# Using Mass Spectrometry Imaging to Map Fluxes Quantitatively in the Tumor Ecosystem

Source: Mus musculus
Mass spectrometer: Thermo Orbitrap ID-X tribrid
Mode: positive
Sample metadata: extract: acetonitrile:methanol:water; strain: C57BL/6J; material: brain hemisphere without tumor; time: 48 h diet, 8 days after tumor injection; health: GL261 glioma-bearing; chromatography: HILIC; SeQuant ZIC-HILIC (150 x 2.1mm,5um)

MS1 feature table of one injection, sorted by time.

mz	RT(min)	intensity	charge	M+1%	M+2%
118.123	5.84	3.6e3	-	-	-
108.068	5.84	3.5e3	-	-	-
260.197	5.84	3.4e3	-	-	-
222.097	5.84	3.3e3	-	-	-
276.195	5.84	3.3e3	-	-	-
389.142	5.87	3.9e4	-	-	-
388.139	5.87	3.2e4	-	-	-
188.103	5.87	2.6e4	-	-	-
122.095	5.87	2.4e4	-	-	-
86.060	5.87	2.4e4	-	-	-
168.077	5.87	2.4e4	-	-	-
126.066	5.87	2.3e4	-	-	-
189.106	5.87	1.9e4	-	-	-
190.110	5.87	1.3e4	-	-	-
393.156	5.87	1.2e4	-	-	-
274.187	5.87	6.2e3	-	-	-
394.159	5.87	5.5e3	-	-	-
111.055	5.87	5.1e3	-	-	-
171.076	5.87	4.6e3	-	-	-
154.134	5.87	3.1e3	-	-	-
270.148	5.87	2.6e3	-	-	-
237.127	5.91	7.2e4	-	-	-
236.123	5.91	5.9e4	-	-	-
235.120	5.91	3.5e4	-	-	-
234.117	5.91	2.7e4	-	-	-
95.060	5.91	1.5e4	-	-	-
596.217	5.91	1.3e4	-	-	-
145.986	5.91	7.7e3	-	-	-
601.234	5.91	6.0e3	-	-	-
125.107	5.91	4.7e3	-	-	-
170.058	5.94	2.7e4	-	-	-
773.077	5.94	2.4e4	-	-	-
145.134	5.94	7.9e3	-	-	-
132.056	5.94	7.6e3	-	-	-
216.087	5.94	7.3e3	-	-	-
252.144	5.97	2.8e4	-	-	-
172.116	5.97	9.8e3	-	-	-
137.065	5.97	7.0e3	-	-	-
194.085	6.00	5.1e4	-	-	-
745.139	6.00	3.8e4	-	-	-
84.044	6.00	1.6e4	-	-	-
370.095	6.00	1.5e4	-	-	-
870.153	6.00	1.4e4	-	-	-
174.087	6.03	6.9e4	-	-	-
620.125	6.03	6.0e4	-	-	-
431.065	6.03	4.5e4	-	-	-
144.066	6.03	4.1e4	-	-	-
398.033	6.03	3.0e4	-	-	-
563.172	6.03	2.7e4	-	-	-
193.109	6.03	2.4e4	-	-	-
204.087	6.03	2.1e4	-	-	-
497.105	6.03	1.7e4	-	-	-
473.085	6.06	7.3e4	-	-	-
848.129	6.06	6.6e4	-	-	-
108.010	6.06	6.4e4	-	-	-
603.117	6.06	5.1e4	-	-	-
728.132	6.06	5.0e4	-	-	-
127.019	6.06	4.9e4	-	-	-
191.103	6.06	4.7e4	-	-	-
876.110	6.06	4.7e4	-	-	-
241.130	6.06	3.6e4	-	-	-
523.048	6.06	3.4e4	-	-	-
753.091	6.06	3.1e4	-	-	-
252.036	6.06	3.0e4	-	-	-
601.110	6.06	2.7e4	-	-	-
695.133	6.06	2.3e4	-	-	-
87.017	6.06	2.1e4	-	-	-
184.073	6.09	7.1e4	-	-	-
362.084	6.09	6.5e4	-	-	-
345.078	6.09	3.5e4	-	-	-
126.017	6.09	3.1e4	-	-	-
158.154	6.09	1.4e4	-	-	-
230.096	6.14	6.8e4	-	-	-
105.045	6.14	2.7e4	-	-	-
88.112	6.17	2.8e4	-	-	-
444.177	6.23	5.6e4	-	-	-
132.532	6.26	3.1e4	-	-	-
314.100	6.26	2.4e4	-	-	-
264.143	6.29	7.1e4	-	-	-
673.146	6.29	5.4e4	-	-	-
132.038	6.29	4.8e4	-	-	-
132.094	6.29	4.7e4	-	-	-
132.097	6.29	4.3e4	-	-	-
104.037	6.29	4.0e4	-	-	-
132.030	6.29	3.8e4	-	-	-
132.090	6.31	7.6e4	-	-	-
313.102	6.31	7.6e4	-	-	-
672.144	6.31	6.4e4	-	-	-
131.073	6.31	6.0e4	-	-	-
343.164	6.31	5.9e4	-	-	-
132.085	6.31	4.9e4	-	-	-
313.097	6.31	2.7e4	-	-	-
668.130	6.34	6.6e4	-	-	-
674.150	6.37	5.8e4	-	-	-
130.069	6.37	4.6e4	-	-	-
171.113	6.40	5.2e4	-	-	-
81.045	6.43	7.0e4	-	-	-
189.123	6.43	4.6e4	-	-	-
136.062	6.43	3.3e4	-	-	-
88.058	6.46	4.0e4	-	-	-
148.073	6.46	3.6e4	-	-	-
194.084	6.46	2.7e4	-	-	-
127.073	6.46	1.7e4	-	-	-
169.058	6.49	6.8e4	-	-	-
103.078	6.49	6.6e4	-	-	-
148.099	6.49	6.0e4	-	-	-
295.152	6.49	4.9e4	-	-	-
296.156	6.49	4.7e4	1	34	-
87.042	6.49	4.4e4	-	-	-
293.146	6.49	4.0e4	-	-	-
69.033	6.52	6.6e4	-	-	-
70.037	6.52	6.6e4	-	-	-
294.149	6.52	4.5e4	-	-	-
88.046	6.52	3.5e4	-	-	-
105.045	6.52	2.8e4	-	-	-
136.062	6.52	2.1e4	-	-	-
425.045	6.52	1.9e4	-	-	-
122.096	6.54	7.2e4	-	-	-
182.076	6.54	6.1e4	-	-	-
176.102	6.54	5.8e4	-	-	-
176.055	6.54	4.8e4	-	-	-
164.064	6.54	4.7e4	-	-	-
125.000	6.54	3.5e4	-	-	-
162.058	6.54	3.3e4	-	-	-
203.085	6.54	1.2e4	-	-	-
91.049	6.57	4.8e4	-	-	-
181.072	6.57	4.5e4	-	-	-
86.097	6.57	4.3e4	-	-	-
158.045	6.57	3.7e4	-	-	-
81.053	6.57	2.1e4	-	-	-
90.046	6.60	6.7e4	-	-	-
69.053	6.60	5.2e4	-	-	-
180.069	6.60	4.8e4	-	-	-
74.024	6.60	4.7e4	-	-	-
117.038	6.60	4.6e4	-	-	-
144.066	6.60	3.2e4	-	-	-
185.070	6.60	2.6e4	-	-	-
75.027	6.60	2.3e4	-	-	-
178.062	6.60	2.3e4	-	-	-
160.052	6.60	1.7e4	-	-	-
98.060	6.60	1.3e4	-	-	-
89.043	6.63	7.7e4	-	-	-
72.044	6.63	5.9e4	-	-	-
80.050	6.63	5.4e4	-	-	-
80.045	6.63	4.8e4	-	-	-
68.049	6.63	4.2e4	-	-	-
116.034	6.63	4.2e4	-	-	-
427.106	6.63	3.8e4	-	-	-
179.065	6.63	3.2e4	-	-	-
120.048	6.63	1.5e4	-	-	-
389.121	6.63	1.5e4	-	-	-
161.055	6.63	1.4e4	-	-	-
81.048	6.63	1.4e4	-	-	-
106.071	6.66	1.6e4	-	-	-
275.052	6.68	2.0e4	-	-	-
262.046	6.71	1.7e4	-	-	-
127.073	6.71	1.6e4	-	-	-
121.966	6.71	1.6e4	-	-	-
82.056	6.71	1.4e4	-	-	-
74.096	6.71	7.2e3	-	-	-
98.984	6.74	7.6e4	-	-	-
171.113	6.74	5.6e4	-	-	-
88.112	6.74	3.8e4	-	-	-
104.074	6.74	3.7e4	-	-	-
109.059	6.74	3.0e4	-	-	-
168.044	6.74	1.8e4	-	-	-
771.132	6.74	1.2e4	-	-	-
83.060	6.74	1.1e4	-	-	-
89.060	6.74	8.1e3	-	-	-
114.066	6.77	7.2e4	-	-	-
198.052	6.77	4.0e4	-	-	-
773.140	6.77	3.9e4	1	38	32
130.159	6.77	2.4e4	-	-	-
76.039	6.77	2.2e4	-	-	-
202.180	6.77	1.7e4	-	-	-
384.115	6.77	1.6e4	-	-	-
151.086	6.77	1.0e4	-	-	-
124.087	6.77	6.8e3	-	-	-
194.085	6.80	5.5e4	-	-	-
238.045	6.80	5.3e4	1	15	-
399.129	6.80	3.4e4	-	-	-
105.045	6.80	2.6e4	-	-	-
249.063	6.80	2.5e4	-	-	-
340.028	6.80	2.2e4	-	-	-
434.129	6.80	2.1e4	-	-	-
241.055	6.80	1.9e4	-	-	-
195.003	6.80	1.5e4	-	-	-
93.045	6.80	1.4e4	-	-	-
90.046	6.80	1.4e4	-	-	-
395.161	6.80	1.3e4	-	-	-
78.046	6.80	1.1e4	-	-	-
203.114	6.80	1.1e4	-	-	-
219.070	6.80	9.8e3	-	-	-
132.102	6.80	9.5e3	-	-	-
347.025	6.80	8.5e3	-	-	-
261.058	6.80	7.3e3	-	-	-
332.066	6.80	7.2e3	-	-	-
151.070	6.80	6.3e3	-	-	-
129.066	6.80	5.9e3	-	-	-
198.053	6.83	7.7e4	-	-	-
258.110	6.83	7.3e4	-	-	-
325.043	6.83	4.8e4	-	-	-
110.071	6.83	4.7e4	-	-	-
84.044	6.83	3.9e4	-	-	-
148.060	6.83	3.9e4	-	-	-
101.035	6.83	3.7e4	-	-	-
83.060	6.83	3.5e4	-	-	-
227.109	6.83	3.3e4	-	-	-
147.075	6.83	3.1e4	-	-	-
133.074	6.83	3.1e4	-	-	-
85.048	6.83	2.9e4	-	-	-
201.063	6.83	2.5e4	-	-	-
170.092	6.83	2.3e4	-	-	-
431.119	6.83	2.2e4	-	-	-
97.028	6.83	1.9e4	-	-	-
231.098	6.83	1.8e4	-	-	-
103.041	6.83	1.5e4	-	-	-
186.080	6.83	1.3e4	-	-	-
102.038	6.83	1.2e4	-	-	-
329.149	6.83	1.1e4	-	-	-
333.070	6.83	1.1e4	-	-	-
88.076	6.83	9.4e3	-	-	-
162.112	6.83	6.7e3	-	-	-
72.056	6.83	6.2e3	-	-	-
133.063	6.83	5.7e3	-	-	-
72.081	6.83	5.6e3	-	-	-
282.139	6.86	6.0e4	-	-	-
278.126	6.86	5.3e4	-	-	-
277.122	6.86	4.5e4	-	-	-
146.980	6.86	3.6e4	-	-	-
127.073	6.86	3.5e4	-	-	-
283.143	6.86	3.0e4	-	-	-
149.064	6.86	2.2e4	-	-	-
176.961	6.86	2.0e4	-	-	-
114.091	6.86	1.3e4	-	-	-
145.133	6.86	1.1e4	-	-	-
102.045	6.86	1.0e4	-	-	-
123.964	6.86	9.5e3	-	-	-
761.588	6.86	8.9e3	-	-	-
331.063	6.86	7.7e3	-	-	-
111.055	6.86	6.7e3	-	-	-
270.148	6.86	5.1e3	-	-	-
171.113	6.89	5.9e4	-	-	-
210.087	6.89	5.0e4	-	-	-
123.055	6.89	4.8e4	-	-	-
276.119	6.89	3.9e4	-	-	-
116.143	6.89	3.8e4	-	-	-
104.037	6.89	3.8e4	-	-	-
90.091	6.89	3.4e4	-	-	-
497.142	6.89	3.3e4	-	-	-
496.138	6.89	3.2e4	-	-	-
262.046	6.89	2.9e4	-	-	-
113.071	6.89	2.8e4	-	-	-
120.066	6.89	2.8e4	-	-	-
136.062	6.89	2.5e4	-	-	-
498.145	6.89	2.4e4	-	-	-
176.971	6.89	2.3e4	-	-	-
112.051	6.89	2.3e4	-	-	-
495.135	6.89	2.2e4	-	-	-
95.060	6.89	2.0e4	-	-	-
249.096	6.89	1.9e4	-	-	-
284.146	6.89	1.8e4	-	-	-
263.050	6.89	1.7e4	-	-	-
271.104	6.89	1.6e4	-	-	-
494.131	6.89	1.6e4	-	-	-
211.091	6.89	1.5e4	-	-	-
116.071	6.89	1.5e4	-	-	-
731.606	6.89	1.5e4	-	-	-
234.077	6.89	1.4e4	-	-	-
309.129	6.89	1.2e4	-	-	-
209.103	6.89	1.0e4	-	-	-
145.986	6.89	9.7e3	-	-	-
178.108	6.89	9.2e3	-	-	-
100.076	6.89	6.9e3	-	-	-
115.086	6.92	2.9e4	-	-	-
157.010	6.92	2.7e4	-	-	-
511.097	6.92	1.7e4	-	-	-
570.113	6.95	7.1e4	1	30	20
564.093	6.95	6.1e4	-	-	-
563.089	6.95	6.1e4	-	-	-
113.071	6.95	5.3e4	1	15	-
569.109	6.95	4.1e4	-	-	-
568.106	6.95	3.9e4	-	-	-
70.065	6.95	3.0e4	-	-	-
582.061	6.95	2.3e4	-	-	-
587.078	6.95	1.9e4	-	-	-
198.085	6.95	1.8e4	-	-	-
130.159	6.95	1.7e4	-	-	-
179.113	6.95	1.3e4	-	-	-
162.086	6.95	1.2e4	-	-	-
103.131	6.95	1.2e4	-	-	-
191.066	6.95	8.4e3	-	-	-
353.087	6.95	8.4e3	-	-	-
213.073	6.95	5.3e3	-	-	-
152.082	6.95	4.5e3	-	-	-
157.011	6.98	4.8e4	-	-	-
115.087	6.98	3.3e4	-	-	-
177.105	6.98	1.8e4	-	-	-
121.086	6.98	1.1e4	-	-	-
284.053	6.98	1.0e4	-	-	-
177.100	6.98	9.6e3	-	-	-
241.049	6.98	8.3e3	-	-	-
131.118	6.98	8.0e3	-	-	-
210.107	6.98	7.8e3	-	-	-
72.081	6.98	6.7e3	-	-	-
141.066	6.98	6.5e3	-	-	-
96.044	6.98	5.4e3	-	-	-
158.092	6.98	4.7e3	-	-	-
97.076	6.98	4.1e3	-	-	-
608.089	7.01	6.3e4	1	30	27
279.146	7.01	4.5e4	-	-	-
282.156	7.01	4.3e4	-	-	-
277.139	7.01	4.2e4	-	-	-
204.087	7.01	4.1e4	1	17	-
280.149	7.01	4.1e4	-	-	-
278.143	7.01	3.7e4	-	-	-
616.116	7.01	3.4e4	-	-	-
281.153	7.01	2.5e4	-	-	-
617.119	7.01	2.3e4	1	43	-
614.109	7.01	2.2e4	-	-	-
137.044	7.01	1.8e4	-	-	-
615.113	7.01	1.8e4	-	-	-
190.107	7.01	1.6e4	-	-	-
613.106	7.01	1.6e4	-	-	-
611.099	7.01	1.6e4	-	-	-
612.103	7.01	1.2e4	-	-	-
235.092	7.01	7.0e3	-	-	-
622.135	7.01	6.8e3	-	-	-
319.063	7.01	4.3e3	-	-	-
102.127	7.04	5.7e4	-	-	-
156.075	7.04	4.4e4	-	-	-
88.111	7.04	3.1e4	-	-	-
81.044	7.04	2.6e4	-	-	-
336.140	7.04	1.7e4	-	-	-
142.024	7.04	1.6e4	-	-	-
212.043	7.04	1.2e4	-	-	-
212.113	7.04	9.6e3	-	-	-
620.129	7.04	8.4e3	-	-	-
621.132	7.04	6.7e3	-	-	-
354.071	7.08	7.4e4	1	32	18
138.049	7.08	4.0e4	1	15	-
353.068	7.08	2.8e4	-	-	-
352.064	7.08	2.7e4	-	-	-
138.091	7.08	2.0e4	-	-	-
140.056	7.08	1.3e4	-	-	-
166.086	7.08	1.3e4	-	-	-
148.072	7.08	1.0e4	-	-	-
241.031	7.08	8.6e3	-	-	-
141.059	7.08	5.9e3	-	-	-
126.055	7.08	4.1e3	-	-	-
490.074	7.11	2.3e4	1	25	-
80.049	7.11	2.2e4	-	-	-
615.155	7.11	2.0e4	1	33	-
244.140	7.11	1.8e4	-	-	-
245.042	7.11	1.7e4	-	-	-
143.029	7.11	1.5e4	-	-	-
495.090	7.11	1.5e4	-	-	-
114.091	7.11	1.0e4	-	-	-
241.126	7.11	8.5e3	-	-	-
138.055	7.11	7.5e3	-	-	-
618.165	7.11	6.6e3	-	-	-
654.770	7.11	6.4e3	-	-	-
195.123	7.11	5.7e3	-	-	-
74.096	7.11	5.4e3	-	-	-
336.894	7.14	4.6e4	-	-	-
116.143	7.14	3.8e4	-	-	-
110.070	7.14	3.5e4	1	16	-
245.143	7.14	3.2e4	-	-	-
176.971	7.14	2.9e4	-	-	-
121.966	7.14	2.8e4	-	-	-
223.119	7.14	2.3e4	-	-	-
93.045	7.14	2.1e4	-	-	-
123.964	7.14	1.3e4	-	-	-
103.131	7.14	1.1e4	-	-	-
224.103	7.14	1.1e4	-	-	-
599.836	7.14	1.1e4	-	-	-
557.880	7.14	9.6e3	-	-	-
433.887	7.14	6.2e3	-	-	-
416.861	7.17	5.0e4	-	-	-
98.984	7.17	4.4e4	-	-	-
164.008	7.17	3.8e4	-	-	-
136.062	7.17	3.4e4	1	8	-
502.945	7.17	3.4e4	-	-	-
144.980	7.17	2.7e4	-	-	-
424.065	7.17	2.7e4	-	-	-
240.003	7.17	2.1e4	-	-	-
130.159	7.17	2.0e4	-	-	-
337.980	7.17	1.5e4	-	-	-
545.987	7.17	1.2e4	-	-	-
239.153	7.17	1.1e4	-	-	-
116.011	7.17	9.8e3	-	-	-
435.957	7.17	9.8e3	-	-	-
381.022	7.17	8.8e3	-	-	-
392.915	7.17	6.9e3	-	-	-
103.956	7.17	6.8e3	-	-	-
533.934	7.17	6.8e3	-	-	-
317.990	7.17	5.5e3	-	-	-
220.003	7.17	4.9e3	-	-	-
620.018	7.17	4.4e3	-	-	-
565.082	7.17	4.3e3	-	-	-
